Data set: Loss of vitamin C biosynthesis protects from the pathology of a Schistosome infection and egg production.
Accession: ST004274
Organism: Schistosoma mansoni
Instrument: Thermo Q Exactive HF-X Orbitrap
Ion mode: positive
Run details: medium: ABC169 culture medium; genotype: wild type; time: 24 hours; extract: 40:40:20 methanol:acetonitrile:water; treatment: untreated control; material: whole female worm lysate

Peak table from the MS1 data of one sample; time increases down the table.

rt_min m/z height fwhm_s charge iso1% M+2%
7.77 357.061 4.8e5 11 - - -
7.77 169.042 4.6e5 12 - - -
7.77 379.130 4.3e5 9 - - -
7.77 998.187 3.3e5 5 - - -
7.77 682.141 2.5e5 7 - - -
7.77 92.059 1.8e5 8 - - -
7.79 515.105 1.5e6 9 1 15 -
7.79 86.060 1.3e6 9 - - -
7.79 116.034 6.1e5 8 - - -
7.79 130.023 5.3e5 7 - - -
7.79 337.074 4.2e5 9 - - -
7.79 572.271 3.5e5 10 - - -
7.79 443.154 3.4e5 7 - - -
7.79 351.109 2.8e5 8 - - -
7.79 429.087 2.7e5 24 - - -
7.79 853.132 2.2e5 11 - - -
7.79 133.032 1.7e5 8 - - -
7.81 831.151 1.5e6 9 1 34 -
7.81 542.067 1.3e6 10 1 18 -
7.81 168.040 1.1e6 6 - - -
7.81 151.017 4.5e5 8 - - -
7.81 951.152 4.2e5 28 - - -
7.81 199.180 2.5e5 7 - - -
7.81 300.096 2.3e5 6 - - -
7.81 537.087 1.4e5 6 - - -
7.83 87.055 1.5e6 9 - - -
7.83 574.092 1.4e6 9 1 18 -
7.83 475.125 7.9e5 9 - - -
7.83 524.056 7.7e5 10 - - -
7.83 428.035 7.2e5 9 - - -
7.83 950.707 5.2e5 9 - - -
7.83 322.106 5.1e5 10 - - -
7.83 203.113 3.7e5 10 - - -
7.83 257.058 3.5e5 10 - - -
7.83 110.060 3.2e5 13 - - -
7.83 73.789 2.9e5 10 - - -
7.83 168.036 2.9e5 6 - - -
7.83 950.484 2.5e5 7 - - -
7.83 406.126 2.4e5 7 - - -
7.83 154.044 2.4e5 10 - - -
7.83 430.228 2.3e5 11 - - -
7.83 97.076 1.8e5 22 - - -
7.83 757.225 1.4e5 13 - - -
7.83 157.097 1.4e5 10 - - -
7.85 277.122 9.3e5 10 - - -
7.85 332.561 7.1e5 10 2 29 -
7.85 125.071 4.1e5 9 - - -
7.85 356.144 3.8e5 11 - - -
7.85 469.069 3.3e5 11 - - -
7.85 348.083 2.5e5 5 - - -
7.85 347.949 1.6e5 6 - - -
7.85 431.234 1.4e5 10 - - -
7.87 148.056 3.8e5 10 - - -
7.87 358.207 2.7e5 15 - - -
7.87 90.071 2.6e5 10 - - -
7.87 214.099 2.3e5 14 - - -
7.87 687.099 2.0e5 6 - - -
7.87 148.072 1.8e5 14 - - -
7.89 136.061 1.9e6 11 - - -
7.89 118.061 7.8e5 7 - - -
7.89 239.105 5.3e5 25 - - -
7.89 155.042 3.9e5 8 - - -
7.89 782.568 2.1e5 32 - - -
7.89 855.934 1.3e5 9 - - -
7.89 618.314 1.3e5 13 - - -
7.90 276.166 1.3e6 11 1 14 -
7.90 308.080 4.0e5 7 - - -
7.90 233.112 3.7e5 15 - - -
7.90 994.840 3.0e5 19 - - -
7.90 402.143 2.7e5 20 - - -
7.90 308.104 2.3e5 9 - - -
7.90 246.206 1.5e5 7 - - -
7.92 106.053 3.5e5 9 - - -
7.92 951.159 3.2e5 9 - - -
7.92 895.255 3.2e5 18 - - -
7.92 719.269 2.5e5 14 - - -
7.92 346.160 2.4e5 16 - - -
7.92 130.078 2.3e5 16 - - -
7.92 212.100 2.3e5 13 - - -
7.92 405.188 2.2e5 11 - - -
7.92 423.170 2.0e5 11 - - -
7.92 116.094 1.8e5 38 - - -
7.92 311.122 1.8e5 5 - - -
7.92 386.213 1.5e5 16 - - -
7.94 88.039 2.5e6 6 - - -
7.94 227.113 2.5e6 9 1 8 -
7.94 131.118 1.2e6 24 - - -
7.94 950.820 4.9e5 14 - - -
7.94 741.252 2.5e5 8 - - -
7.94 473.118 2.2e5 7 - - -
7.94 98.060 1.9e5 27 - - -
7.94 212.038 1.8e5 32 - - -
7.94 158.081 1.7e5 11 - - -
7.94 546.398 1.4e5 10 - - -
7.96 261.144 5.4e5 6 - - -
7.96 98.984 5.3e5 20 - - -
7.96 106.047 4.1e5 6 - - -
7.96 308.080 3.8e5 14 - - -
7.96 106.030 3.4e5 8 - - -
7.96 994.732 2.5e5 8 - - -
7.96 361.100 2.5e5 11 - - -
7.96 393.160 2.1e5 8 - - -
7.96 263.073 2.0e5 7 - - -
7.96 496.213 2.0e5 5 - - -
7.96 175.107 1.9e5 7 - - -
7.96 82.052 1.0e5 7 - - -
7.98 238.044 2.0e6 9 - - -
7.98 254.018 7.0e5 10 - - -
7.98 91.054 4.9e5 22 - - -
7.98 195.002 4.6e5 8 - - -
7.98 472.163 3.8e5 6 - - -
7.98 212.101 3.2e5 13 - - -
7.98 204.134 3.0e5 7 - - -
7.98 260.026 2.6e5 9 - - -
7.98 270.064 2.5e5 6 - - -
7.98 523.145 2.2e5 8 - - -
7.98 415.141 2.2e5 7 - - -
7.98 266.123 2.1e5 11 - - -
7.98 116.073 1.8e5 13 - - -
7.98 427.149 1.7e5 7 - - -
7.98 251.054 1.1e5 7 - - -
8.00 198.052 6.8e5 10 - - -
8.00 431.117 3.7e5 7 - - -
8.00 320.035 3.6e5 8 - - -
8.00 950.596 3.3e5 9 3 262 -
8.00 194.084 1.7e5 13 - - -
8.00 452.224 1.3e5 9 - - -
8.00 140.010 1.2e5 11 - - -
8.02 214.058 5.6e5 9 - - -
8.02 198.084 5.0e5 13 - - -
8.02 950.713 4.3e5 8 - - -
8.02 895.055 3.0e5 25 - - -
8.02 212.089 2.7e5 13 - - -
8.02 220.081 1.7e5 10 - - -
8.02 148.046 1.4e5 9 - - -
8.04 248.160 1.4e6 22 1 14 -
8.04 184.067 4.2e5 22 - - -
8.04 70.066 3.0e5 41 - - -
8.04 263.053 2.4e5 10 - - -
8.04 100.112 2.4e5 44 - - -
8.04 252.107 2.0e5 20 - - -
8.04 182.081 1.8e5 13 - - -
8.04 368.027 1.8e5 8 - - -
8.04 252.144 1.4e5 15 - - -
8.04 383.216 1.4e5 8 - - -
8.06 184.068 1.0e6 8 1 22 -
8.06 272.171 9.0e5 20 - - -
8.06 241.078 3.6e5 9 - - -
8.06 637.133 2.4e5 19 - - -
8.06 109.076 2.1e5 24 - - -
8.06 184.063 1.5e5 17 - - -
8.06 100.075 1.3e5 33 - - -
8.08 367.138 5.5e5 7 - - -
8.08 994.613 2.9e5 24 - - -
8.08 348.188 1.9e5 11 - - -
8.08 348.053 1.8e5 11 - - -
8.08 199.180 1.4e5 15 - - -
8.08 198.075 1.0e5 14 - - -
8.09 298.100 2.2e6 10 1 13 -
8.09 370.051 1.8e6 10 1 12 -
8.09 86.096 1.5e6 14 - - -
8.09 314.074 1.2e6 10 1 13 -
8.09 426.046 1.1e6 11 - - -
8.09 113.071 1.1e6 11 - - -
8.09 559.156 1.0e6 19 1 21 -
8.09 206.055 1.0e6 11 - - -
8.09 125.000 7.9e5 7 - - -
8.09 531.135 7.1e5 7 - - -
8.09 386.025 6.0e5 8 - - -
8.09 201.087 5.3e5 13 - - -
8.09 222.029 4.2e5 19 - - -
8.09 156.065 3.8e5 8 - - -
8.09 553.117 3.3e5 6 - - -
8.09 395.160 3.0e5 13 - - -
8.09 230.139 2.3e5 19 - - -
8.09 452.042 2.0e5 10 - - -
8.09 234.097 1.9e5 10 - - -
8.09 810.599 1.8e5 18 - - -
8.09 263.049 1.6e5 13 - - -
8.09 173.092 1.6e5 18 - - -
8.09 392.033 1.5e5 18 - - -
8.09 447.116 1.4e5 24 - - -
8.09 87.017 1.4e5 7 - - -
8.11 134.044 2.5e6 7 - - -
8.11 246.155 1.3e6 14 1 15 -
8.11 202.070 7.3e5 8 - - -
8.11 666.129 5.8e5 9 1 22 -
8.11 349.066 3.9e5 9 - - -
8.11 259.091 3.7e5 10 - - -
8.11 695.131 3.2e5 7 - - -
8.11 257.053 2.3e5 17 - - -
8.11 87.016 2.3e5 8 - - -
8.11 213.087 2.0e5 7 - - -
8.11 115.086 1.9e5 11 - - -
8.11 74.024 1.5e5 7 - - -
8.11 513.138 1.4e5 15 - - -
8.11 591.101 1.4e5 5 - - -
8.11 77.823 1.2e5 19 - - -
8.11 126.102 1.2e5 10 - - -
8.13 309.128 4.6e5 11 - - -
